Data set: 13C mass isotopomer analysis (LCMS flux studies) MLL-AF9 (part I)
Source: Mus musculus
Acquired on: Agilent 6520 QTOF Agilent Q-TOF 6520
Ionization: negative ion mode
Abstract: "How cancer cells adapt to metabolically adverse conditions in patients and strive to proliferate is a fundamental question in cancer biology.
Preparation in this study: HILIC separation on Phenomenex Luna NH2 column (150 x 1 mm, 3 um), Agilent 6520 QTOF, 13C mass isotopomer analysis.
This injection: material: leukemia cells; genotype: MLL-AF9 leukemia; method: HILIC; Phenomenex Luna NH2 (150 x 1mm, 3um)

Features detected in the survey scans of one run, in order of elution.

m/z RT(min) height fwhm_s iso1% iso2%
635.503 1.32 1.9e3 29 - -
198.953 1.32 1.9e3 84 - -
723.497 1.32 1.3e3 39 - -
445.224 1.32 1.3e3 14 - -
816.601 1.34 1.8e3 35 54 -
664.538 1.34 1.2e3 64 - -
677.533 1.36 3.1e3 12 - -
634.501 1.36 2.4e3 80 - -
822.621 1.36 2.3e3 87 - -
733.573 1.36 2.3e3 69 - -
393.278 1.36 1.8e3 42 35 44
671.615 1.37 1.7e3 64 - -
655.535 1.37 1.6e3 28 - -
753.553 1.37 1.4e3 34 - -
580.084 1.37 1.3e3 18 - -
793.584 1.39 1.5e3 24 - -
672.609 1.39 1.4e3 9 - -
465.151 1.41 4.2e3 27 - -
679.520 1.41 2.7e3 44 - -
777.562 1.41 1.4e3 69 - -
443.235 1.42 2.4e3 10 - -
769.554 1.42 1.5e3 52 - -
627.526 1.42 1.2e3 25 - -
271.100 1.44 2.6e3 13 - -
703.529 1.44 2.2e3 17 - -
326.035 1.44 2.0e3 17 - -
653.540 1.44 1.6e3 22 - -
128.035 1.44 1.6e3 13 - -
607.484 1.44 1.4e3 34 - -
654.549 1.46 1.8e3 46 - -
525.140 1.46 1.2e3 31 41 -
652.542 1.47 2.3e3 37 - -
842.628 1.47 1.5e3 22 - -
730.564 1.47 1.4e3 67 - -
726.542 1.49 4.7e3 39 58 -
790.594 1.49 3.8e3 31 53 62
677.541 1.49 3.3e3 8 50 -
639.210 1.49 1.3e3 23 - -
658.553 1.49 1.3e3 34 - -
695.174 1.51 3.1e3 35 - -
